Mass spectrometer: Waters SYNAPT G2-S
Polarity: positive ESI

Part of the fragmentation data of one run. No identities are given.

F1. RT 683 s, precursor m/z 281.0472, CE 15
198.9190 100
180.7795 79
250.9664 72
243.9371 56
140.0562 47
111.0528 46
276.0487 46
198.9107 43
255.1826 41
135.0698 39

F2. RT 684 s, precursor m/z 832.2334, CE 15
355.0679 100
281.0504 75
221.0837 49
356.0687 29
266.9987 28
341.0161 25
832.2352 21
357.0650 19
207.0300 18
282.0493 17

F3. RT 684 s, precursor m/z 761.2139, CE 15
281.0497 100
282.0507 52
341.0157 48
283.0452 42
343.0134 39
283.0534 29
761.2179 28
714.5060 20
355.0638 19
342.0218 18

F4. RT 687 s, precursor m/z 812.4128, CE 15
709.2754 100
681.2713 54
795.3887 54
726.2912 39
680.2900 39
692.2552 39
779.3516 38
746.3075 36
761.3318 35
728.2761 33

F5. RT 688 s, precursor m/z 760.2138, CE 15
281.0501 100
282.0504 44
341.0155 35
221.0837 29
342.0160 26
760.2178 24
343.0129 24
283.0473 23
355.0683 20
207.0310 16

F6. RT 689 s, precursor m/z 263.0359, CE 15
129.0370 100
176.1259 94
207.0101 85
222.0883 77
209.0718 75
132.0810 60
158.0759 60
222.1967 58
177.0869 54
110.0822 46

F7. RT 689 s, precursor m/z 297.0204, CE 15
282.0519 100
198.9200 94
269.0405 82
267.0389 72
252.9875 55
252.1940 51
281.0498 51
236.2378 50
248.9854 49
119.0006 42

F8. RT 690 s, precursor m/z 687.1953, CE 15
431.0844 100
343.0110 94
341.0169 79
342.0172 58
357.0627 55
147.0656 43
221.0845 41
344.0119 41
281.0498 39
209.0311 38

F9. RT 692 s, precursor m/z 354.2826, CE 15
266.9996 100
103.0751 79
165.8363 72
246.1445 56
129.8687 55
295.7040 54
233.1319 49
276.6986 49
339.1864 49
338.2901 46

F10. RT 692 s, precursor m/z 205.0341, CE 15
193.1458 100
178.1214 49
192.1345 27
192.1392 26
176.1051 18
176.0721 17
162.0918 14
163.0951 11
177.1144 11
175.1222 9

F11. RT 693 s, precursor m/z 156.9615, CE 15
111.0681 100
133.0648 70
122.9576 57
145.9484 50

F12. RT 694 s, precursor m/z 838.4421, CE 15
770.3302 100
772.3274 74
735.2934 60
788.3519 60
822.4232 58
756.3071 51
707.2916 49
736.2759 48
669.7652 47
680.2881 47

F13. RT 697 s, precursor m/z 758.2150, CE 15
281.0497 100
341.0153 47
221.0836 28
207.0317 25
282.0495 25
147.0654 22
415.0314 21
355.0667 19
326.9633 18
503.1035 18

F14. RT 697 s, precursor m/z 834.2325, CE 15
355.0679 100
281.0494 61
356.0678 53
282.0492 48
221.0833 42
266.9976 38
357.0627 33
326.9644 26
834.2245 23
147.0660 22

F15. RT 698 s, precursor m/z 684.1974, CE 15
341.0156 100
221.0840 50
355.0686 47
207.0315 45
429.0849 40
342.0162 34
266.9970 28
281.0501 25
684.1993 23
324.9851 19

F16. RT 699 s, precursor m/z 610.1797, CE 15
355.0665 100
281.0493 79
266.9964 66
356.0686 36
357.0644 32
282.0501 31
267.9988 24
551.2133 24
231.0427 23
221.0831 23

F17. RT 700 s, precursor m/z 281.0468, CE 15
198.9180 100
127.8542 39
104.9014 38
151.0974 36
107.9183 28
183.0208 23
225.9568 23
188.0727 23
200.9155 23
115.9463 22

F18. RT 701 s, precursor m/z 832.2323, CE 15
355.0680 100
281.0503 58
221.0839 47
356.0693 44
832.2361 30
266.9982 23
357.0648 23
341.0188 16
341.0119 14
222.0837 14

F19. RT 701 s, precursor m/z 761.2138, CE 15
281.0482 100
343.0141 53
283.0488 51
282.0531 39
221.0840 35
147.0658 31
761.2109 29
342.0122 27
207.0315 26
283.0416 24

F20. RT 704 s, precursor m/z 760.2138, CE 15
281.0500 100
282.0492 48
341.0167 46
283.0482 44
147.0647 36
342.0177 34
221.0828 34
207.0314 26
417.0306 23
505.1001 21

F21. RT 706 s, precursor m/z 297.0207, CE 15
248.9872 100
281.0515 91
198.9150 68
182.9282 50
186.0894 49
149.0369 34
115.0597 30
135.0768 27
215.1191 27
265.0190 27

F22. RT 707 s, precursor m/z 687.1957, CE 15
341.0146 100
343.0165 51
356.0675 44
221.0803 42
357.0637 42
207.0325 41
342.0152 41
268.9944 34
281.0506 34
223.0801 34

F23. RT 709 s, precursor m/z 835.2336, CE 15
355.0685 100
356.0673 83
281.0512 55
221.0826 41
357.0646 34
283.0522 33
147.0677 31
223.0794 28
282.0508 25
284.0505 23

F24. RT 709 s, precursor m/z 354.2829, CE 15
266.9971 100
103.0759 67
286.1204 51
134.1180 37
298.1682 33
324.9847 33
303.7083 32
303.1319 31
339.1881 29
229.8270 28

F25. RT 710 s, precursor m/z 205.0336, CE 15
177.1542 100
192.1396 93
193.1445 92
178.1222 66
192.1345 63
176.1067 59
162.0914 53
137.0827 26
163.1019 20
117.0578 18

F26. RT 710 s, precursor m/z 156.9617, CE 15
143.0266 100
140.9664 72
102.0913 69

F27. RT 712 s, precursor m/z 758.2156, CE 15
281.0501 100
341.0158 40
221.0843 37
282.0503 36
147.0658 27
207.0317 26
415.0316 24
503.1058 23
355.0683 21
342.0172 21

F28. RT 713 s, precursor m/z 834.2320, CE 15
355.0684 100
281.0499 95
221.0836 54
357.0601 37
357.0700 37
341.0150 36
834.2300 35
356.0737 34
207.0309 33
282.0507 32

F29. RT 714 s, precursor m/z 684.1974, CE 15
341.0160 100
429.0858 77
221.0832 63
207.0321 57
355.0675 51
342.0164 46
430.0871 39
281.0502 32
266.9980 27
684.1965 21

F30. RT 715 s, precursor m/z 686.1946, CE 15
341.0157 100
343.0117 81
221.0839 80
342.0143 71
355.0663 59
430.0888 53
281.0499 51
431.0799 49
357.0659 46
266.9974 43

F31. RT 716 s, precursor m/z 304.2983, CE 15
212.2358 100
304.2958 77
182.9239 42
245.8779 25
218.9415 17
262.1780 17
203.1167 17
166.9102 16
168.0810 16
147.0668 15

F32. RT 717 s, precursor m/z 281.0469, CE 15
198.9166 100
131.8361 60
161.1219 59
182.0986 55
208.1278 53
128.1100 48
265.1621 47
199.2295 43
262.0760 41
108.8856 37

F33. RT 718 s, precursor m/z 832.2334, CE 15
355.0686 100
281.0502 70
221.0835 46
356.0695 24
357.0653 20
266.9979 18
341.0169 15
282.0532 15
400.9792 14
207.0322 13

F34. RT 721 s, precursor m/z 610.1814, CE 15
355.0686 100
281.0486 46
266.9972 43
147.0656 31
356.0736 16
268.9944 15
410.6508 13
507.1980 13
356.0637 13
267.9972 13

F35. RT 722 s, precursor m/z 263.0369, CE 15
176.1243 100
204.0665 74
229.1401 53
189.0351 43
121.0535 38
173.8608 36
123.9528 34
118.0853 33
150.1066 32
106.0472 31

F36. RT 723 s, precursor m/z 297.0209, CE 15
265.0220 100
281.0500 64
236.1553 53
248.9884 49
178.9628 41
184.1185 34
203.0020 33
290.8472 32
198.9188 30
122.0618 26

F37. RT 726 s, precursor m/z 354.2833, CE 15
186.1633 100
337.3426 94
266.9966 89
278.8853 72
225.9501 66
107.9529 63
312.8192 63
246.1997 55
153.0556 55
191.9851 53

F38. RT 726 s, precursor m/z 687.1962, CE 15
343.0156 100
431.0899 83
147.0655 51
342.0139 45
430.0879 44
605.2369 41
207.0316 39
355.0668 37
341.0123 36
266.9997 35

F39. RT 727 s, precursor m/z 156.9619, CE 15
155.0578 100
114.0451 85
139.9538 56
131.0487 38
129.1710 37
141.0684 37
115.0532 32

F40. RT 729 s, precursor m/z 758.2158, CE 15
281.0497 100
341.0168 54
147.0656 26
282.0507 26
221.0842 25
207.0321 23
355.0678 21
758.2126 19
326.9648 19
415.0345 18

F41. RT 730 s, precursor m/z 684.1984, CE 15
341.0165 100
429.0865 57
355.0684 37
342.0163 32
207.0321 31
281.0498 30
266.9977 27
221.0831 24
684.2033 23
343.0181 17

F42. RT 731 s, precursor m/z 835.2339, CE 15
355.0682 100
281.0483 85
357.0655 85
356.0708 73
282.0488 53
266.9970 40
283.0446 34
341.0164 32
835.2398 32
221.0834 32

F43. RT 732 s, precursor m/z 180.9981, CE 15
162.0917 100
136.0793 96
141.1385 88
120.0824 67
151.1259 50
136.0909 46
156.9622 46
115.0558 44
110.0642 42
155.0835 38

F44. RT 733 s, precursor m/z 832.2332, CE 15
355.0681 100
281.0500 69
221.0836 54
356.0680 40
832.2366 27
266.9981 23
341.0130 20
282.0482 18
357.0660 14
222.0857 11

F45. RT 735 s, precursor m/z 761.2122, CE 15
281.0491 100
283.0466 84
282.0509 65
343.0124 58
147.0662 47
505.0962 38
342.0173 36
761.2181 36
149.0459 25
357.0663 25

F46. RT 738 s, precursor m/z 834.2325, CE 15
355.0674 100
356.0692 83
281.0495 64
357.0665 33
266.9986 32
221.0833 31
222.0836 22
834.2271 21
283.0478 20
207.0308 15

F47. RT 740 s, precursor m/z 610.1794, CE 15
266.9987 100
355.0668 92
356.0706 49
221.0840 35
207.0317 29
267.9995 28
281.0498 25
400.9801 16
282.0471 16
610.1808 16

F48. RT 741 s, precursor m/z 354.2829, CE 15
165.1684 100
179.8799 66
103.0752 59
329.2414 56
283.2542 54
250.9667 44
326.3740 44
110.0797 42
126.0854 37
341.3673 37

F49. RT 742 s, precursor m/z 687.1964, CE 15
343.0101 100
207.0325 63
341.0149 58
355.0682 49
431.0868 40
221.0813 31
432.0838 30
357.0702 28
431.0751 26
356.0697 24

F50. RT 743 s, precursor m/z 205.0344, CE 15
192.1402 100
193.1451 45
192.1345 38
178.1204 37
176.1082 34
178.1268 23
179.1242 23
162.9846 16
152.1064 14
150.0552 14

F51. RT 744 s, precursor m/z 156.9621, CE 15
143.0714 100
105.0704 67
121.0642 38
139.0992 33
122.9581 32
138.9549 26
142.0736 26
124.0578 19

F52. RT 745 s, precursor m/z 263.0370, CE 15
168.9293 100
178.9635 92
189.1282 83
133.0322 78
160.0746 75
210.9642 72
190.0489 69
107.0736 67
216.0549 62
182.9548 60

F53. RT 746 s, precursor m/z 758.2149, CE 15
281.0499 100
341.0156 45
758.2169 27
326.9639 25
147.0650 25
221.0831 24
282.0501 22
207.0320 22
503.1053 18
415.0342 17

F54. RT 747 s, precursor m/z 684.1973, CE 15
341.0149 100
429.0840 73
355.0669 54
342.0158 41
147.0651 40
266.9968 38
207.0325 35
400.9813 33
430.0891 32
221.0858 32

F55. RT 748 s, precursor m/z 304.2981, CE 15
304.2971 100
212.2341 96
182.9228 67
213.2395 58
201.1932 54
155.1163 37
212.2411 31
232.1338 25
222.9482 25
191.0970 25

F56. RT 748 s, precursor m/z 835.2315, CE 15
357.0652 100
281.0499 98
356.0678 97
358.0619 81
221.0846 49
282.0532 49
268.9928 49
341.0185 47
355.0720 38
402.9785 38

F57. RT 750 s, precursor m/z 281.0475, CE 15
198.9168 100
254.2198 76
180.9092 61
171.0552 52
126.0920 50
152.9591 40
272.9187 40
250.9687 37
102.9839 36
265.0229 36

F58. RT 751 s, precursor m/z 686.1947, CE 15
341.0177 100
430.0846 88
431.0833 84
343.0162 78
207.0319 78
221.0842 71
342.0188 69
356.0688 63
686.1968 59
266.9975 56

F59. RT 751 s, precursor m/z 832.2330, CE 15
355.0679 100
281.0490 60
356.0684 47
221.0836 43
832.2341 24
266.9973 23
207.0318 22
282.0536 20
357.0663 16
147.0665 16

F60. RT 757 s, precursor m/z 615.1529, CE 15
231.0428 100
549.2198 56
475.7065 52
549.7195 50
357.0673 42
485.1101 40
541.1920 40
510.6957 38
190.0032 37
390.6916 36

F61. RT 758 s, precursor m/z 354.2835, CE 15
103.0756 100
115.9853 58
157.1438 47
282.9732 42
263.0780 36
304.6971 34
241.0627 32
175.8854 31
250.9639 30
250.2760 29

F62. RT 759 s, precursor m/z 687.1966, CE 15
343.0148 100
341.0154 79
342.0195 45
223.0830 41
207.0306 31
266.9980 29
356.0652 28
355.0692 26
603.7275 24
429.0793 24

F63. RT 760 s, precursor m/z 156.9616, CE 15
144.0810 100

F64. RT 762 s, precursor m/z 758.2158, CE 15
281.0499 100
341.0164 45
221.0842 33
147.0652 28
415.0342 21
282.0506 21
207.0325 19
342.0168 15
326.9640 15
283.0486 15

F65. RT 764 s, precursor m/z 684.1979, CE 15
341.0167 100
429.0869 38
355.0676 34
266.9992 30
342.0159 25
221.0829 24
430.0889 17
343.0143 13
281.0506 13
147.0659 12

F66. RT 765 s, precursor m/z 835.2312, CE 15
281.0511 100
355.0660 99
221.0848 98
357.0618 81
835.2245 80
282.0488 75
355.0756 61
356.0676 60
284.0472 54
357.0701 43

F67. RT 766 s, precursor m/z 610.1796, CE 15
266.9969 100
355.0657 77
221.0839 69
355.0726 65
281.0471 58
281.0553 33
147.0650 33
356.0720 32
282.0497 30
504.6858 26

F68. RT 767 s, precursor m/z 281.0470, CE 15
198.9180 100
128.1515 56
102.0555 33
180.9042 32
258.1271 31
192.1426 31
268.9730 29
132.9022 29
279.0103 28
140.8264 27

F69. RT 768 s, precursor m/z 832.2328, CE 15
355.0671 100
281.0498 61
356.0699 35
221.0853 33
266.9981 30
341.0160 24
326.9656 22
429.0861 18
221.0803 15
832.2289 15

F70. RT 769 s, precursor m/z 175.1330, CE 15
156.9606 100
126.9352 80
137.9676 73
138.9502 38
146.0955 35
118.0540 34
150.1060 30
150.0267 29
136.0614 23
155.9809 23

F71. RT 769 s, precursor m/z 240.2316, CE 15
162.9889 100
156.9604 91
164.9843 64
207.0367 64
240.2308 59
177.0030 51
138.9517 44
208.9498 43
162.9757 40
199.0967 36

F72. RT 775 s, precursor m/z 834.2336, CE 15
355.0673 100
221.0835 75
281.0488 61
356.0665 56
282.0510 42
357.0627 39
283.0482 39
167.1615 37
341.0146 30
834.2267 27

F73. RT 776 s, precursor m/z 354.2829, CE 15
103.0760 100
250.9703 44
346.3676 41
152.1077 40
339.1859 38
183.0524 37
251.9667 37
107.0719 35
218.0975 35
266.7786 35

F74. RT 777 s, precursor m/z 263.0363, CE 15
147.1225 100
206.1397 75
250.1960 63
140.9380 62
230.0120 59
159.0939 44
192.1732 44
134.1075 43
196.0739 43
223.2683 43

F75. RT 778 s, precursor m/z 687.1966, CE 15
223.0817 100
221.0854 84
432.0856 76
208.0336 75
343.0135 68
342.0167 65
268.9994 57
431.0840 56
357.0677 52
341.0188 51

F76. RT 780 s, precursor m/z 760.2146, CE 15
281.0493 100
283.0476 33
221.0826 32
341.0146 31
282.0471 27
147.0650 26
343.0115 24
282.0529 21
415.0342 19
760.2136 18

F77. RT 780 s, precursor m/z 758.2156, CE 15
281.0493 100
341.0153 54
221.0829 33
282.0518 28
355.0686 26
207.0315 24
758.2175 22
147.0667 20
503.1025 19
326.9648 19

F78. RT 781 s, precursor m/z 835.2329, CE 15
356.0709 100
357.0639 98
355.0682 72
281.0504 72
283.0481 59
282.0546 50
342.0157 48
221.0854 46
147.0650 40
357.0714 34

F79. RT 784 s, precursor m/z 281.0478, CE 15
198.9189 100
116.9182 34
199.0553 32
197.1498 31
250.9665 29
167.2112 28
148.8399 27
146.1192 26
266.9976 26
234.0580 24

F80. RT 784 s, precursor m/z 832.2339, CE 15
355.0685 100
281.0497 59
221.0835 36
356.0676 31
266.9986 27
832.2349 19
341.0158 19
207.0307 13
357.0695 13
149.0455 11

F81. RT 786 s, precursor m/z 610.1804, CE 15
355.0699 100
266.9982 64
221.0838 50
281.0513 39
356.0711 38
593.3730 21
282.0482 20
400.9786 20
283.0454 18
357.0711 17

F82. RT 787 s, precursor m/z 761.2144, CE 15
281.0501 100
282.0498 98
343.0113 71
342.0177 50
761.2135 38
283.0464 36
222.0832 35
357.0621 32
356.0689 31
284.0459 30

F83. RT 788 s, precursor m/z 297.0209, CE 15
281.0517 100
176.1287 60
111.9452 51
267.0420 50
127.0431 46
151.0512 45
213.1202 44
210.1719 41
224.9660 40
198.9166 40

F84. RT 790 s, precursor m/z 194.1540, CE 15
138.9500 100
174.0928 78
156.9608 65
138.9546 52
125.1098 40
138.0940 38
156.9652 37
137.0831 34
164.1031 34
169.1411 33

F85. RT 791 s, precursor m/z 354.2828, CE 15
235.0365 100
103.0764 67
289.2117 41
310.7815 41
235.1941 39
195.2419 39
335.3004 39
119.9545 38
294.1687 38
232.8479 36

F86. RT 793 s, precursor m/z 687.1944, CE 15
343.0147 100
341.0169 75
342.0172 51
207.0331 41
687.2003 38
431.0822 37
356.0700 36
432.0817 31
357.0717 24
639.2940 23

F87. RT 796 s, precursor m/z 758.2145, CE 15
281.0504 100
341.0165 53
282.0505 34
147.0655 27
221.0833 21
207.0316 21
355.0692 20
503.1028 20
415.0344 19
342.0172 17

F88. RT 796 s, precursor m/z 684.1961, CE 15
341.0157 100
429.0852 72
355.0667 58
207.0307 38
342.0176 37
221.0837 36
266.9967 25
430.0883 24
147.0654 23
281.0496 23

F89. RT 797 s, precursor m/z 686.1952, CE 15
341.0163 100
342.0161 87
355.0696 66
429.0858 62
431.0887 50
343.0179 48
207.0312 43
221.0831 43
266.9999 36
356.0708 35

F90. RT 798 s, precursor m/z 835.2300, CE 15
355.0686 100
281.0498 96
357.0642 91
221.0841 82
356.0718 70
283.0486 52
267.0014 49
147.0666 39
745.9404 30
149.0643 28

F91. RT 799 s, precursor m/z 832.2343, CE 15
355.0676 100
281.0495 77
221.0835 43
266.9973 35
356.0701 34
341.0161 29
357.0703 26
832.2260 18
147.0666 18
207.0314 16

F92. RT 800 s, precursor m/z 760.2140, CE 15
281.0501 100
282.0508 67
760.2131 45
221.0844 29
343.0157 29
342.0171 28
283.0469 26
147.0662 26
430.0872 22
341.0171 21

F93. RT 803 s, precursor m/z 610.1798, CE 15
355.0681 100
221.0831 57
281.0475 55
266.9982 55
356.0692 33
282.0514 33
400.9846 32
357.0701 25
326.9676 21
147.0672 21

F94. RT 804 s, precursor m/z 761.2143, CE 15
281.0497 100
283.0471 41
147.0662 30
282.0503 27
343.0131 23
221.0793 21
761.2126 20
288.2906 19
341.0182 18
328.9623 15

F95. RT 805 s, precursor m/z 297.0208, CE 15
265.0174 100
267.0392 95
204.0000 65
257.0725 64
190.0702 62
224.1304 62
153.8572 58
174.0535 58
198.9170 56
265.0217 52

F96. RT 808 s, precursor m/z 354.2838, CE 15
103.0760 100
122.9222 73
205.9923 65
105.0070 64
129.0102 54
250.9688 51
330.6740 47
292.7833 47
234.2698 45
343.9672 42

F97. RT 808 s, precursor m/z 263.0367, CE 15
174.9878 100
127.0380 55
238.1457 54
191.1654 51
120.0839 48
147.9014 40
219.9151 38
227.9300 37
119.0730 34
181.9561 32

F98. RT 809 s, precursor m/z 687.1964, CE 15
343.0117 100
221.0821 81
402.3422 63
342.0168 53
431.0861 52
209.0296 52
283.0479 52
430.0828 49
402.9820 49
281.0508 46

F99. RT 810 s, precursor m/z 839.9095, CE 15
743.7932 100
825.4246 76
737.2788 74
738.2958 74
735.2747 73
835.0836 66
626.8550 64
345.1140 64
662.9538 62
774.7939 58

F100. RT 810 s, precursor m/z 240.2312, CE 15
138.9532 100
103.0529 92
156.9592 66
192.9828 61
141.0469 47
181.0007 47
221.1595 41
199.7852 37
174.9704 31
200.0638 28

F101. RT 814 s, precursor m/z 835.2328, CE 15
281.0502 100
357.0665 99
356.0704 65
355.0710 54
343.0106 48
835.2411 46
686.2708 41
282.0512 41
813.7245 34
357.0764 34

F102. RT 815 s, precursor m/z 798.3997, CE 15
787.3803 100
773.9330 86
136.0763 78
595.7440 72
641.2509 72
201.0988 69
755.3338 67
685.7653 63
397.7047 62
711.7892 62

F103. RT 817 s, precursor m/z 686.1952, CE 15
341.0170 100
343.0119 77
207.0325 75
431.0819 60
342.0201 60
221.0841 52
266.9955 42
147.0661 41
149.0453 37
356.0672 33

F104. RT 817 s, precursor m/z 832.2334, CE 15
355.0669 100
281.0496 91
221.0837 46
266.9994 35
356.0663 29
357.0641 26
326.9652 19
147.0641 18
429.0876 16
832.2401 13

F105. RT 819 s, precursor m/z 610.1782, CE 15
355.0665 100
266.9985 82
221.0841 31
281.0521 29
400.9881 28
356.0710 24
267.9974 18
282.0499 16
149.0437 15
400.9790 15

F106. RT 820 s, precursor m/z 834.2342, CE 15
355.0677 100
281.0500 96
356.0693 74
357.0675 60
282.0529 52
221.0835 43
266.9976 37
178.8967 30
207.0298 29
834.2403 28

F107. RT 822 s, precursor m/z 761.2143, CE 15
283.0477 100
281.0499 67
343.0123 63
283.0428 51
357.0668 48
430.0889 47
761.2115 41
341.0136 40
746.3608 39
282.0452 39

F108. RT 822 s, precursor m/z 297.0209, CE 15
281.0511 100
176.8770 40
198.9207 39
240.2311 38
248.9885 26
210.1406 26
251.0031 23
253.9122 23
252.1949 22
290.2870 19

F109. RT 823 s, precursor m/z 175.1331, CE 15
158.9631 100
138.9520 81
155.9750 56
161.0845 52
156.9608 49
157.9720 37
156.0551 33
162.0776 32
130.0616 30
140.9470 26

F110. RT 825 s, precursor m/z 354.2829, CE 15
149.0803 100
103.0746 92
268.9810 83
338.2074 79
282.1770 70
322.2367 59
326.9844 53
310.7581 52
308.8991 51
122.0678 51

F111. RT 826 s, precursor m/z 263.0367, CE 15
248.1660 100
221.0789 59
231.0735 52
194.1275 39
152.1192 37
204.1770 35
207.0003 35
246.1584 35
118.8895 32
221.9258 32

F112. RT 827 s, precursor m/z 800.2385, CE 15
713.2727 100
653.5914 84
780.3037 80
794.4276 75
730.6223 68
775.3541 66
757.3401 60
632.2418 58
755.8896 55
648.1649 55

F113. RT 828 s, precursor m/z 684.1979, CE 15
341.0149 100
429.0872 49
207.0327 43
342.0173 34
281.0482 34
221.0846 33
266.9977 27
355.0679 24
430.0898 23
147.0668 20

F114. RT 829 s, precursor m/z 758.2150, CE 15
281.0502 100
341.0157 36
282.0500 30
221.0830 28
342.0157 19
207.0316 17
147.0657 16
266.9987 16
503.1054 16
415.0323 15

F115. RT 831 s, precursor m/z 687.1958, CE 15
431.0858 100
343.0147 96
341.0132 88
281.0501 58
357.0660 56
344.0114 55
221.0831 51
355.0711 49
342.0163 48
430.0852 46

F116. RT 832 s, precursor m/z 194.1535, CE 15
138.9522 100
107.0485 41
178.1232 27
123.0677 24
156.9619 23
194.1512 21
148.0384 20
120.0543 18
109.0902 16
181.0735 14

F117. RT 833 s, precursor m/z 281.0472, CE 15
232.2104 100
111.0009 90
124.8899 73
116.9812 71
278.0923 65
176.9314 64
202.1695 60
198.9155 59
207.0778 58
232.7732 56

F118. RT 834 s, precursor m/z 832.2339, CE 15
355.0666 100
281.0500 77
221.0840 59
266.9969 34
207.0326 29
832.2325 23
356.0710 22
282.0508 21
357.0691 18
147.0661 18
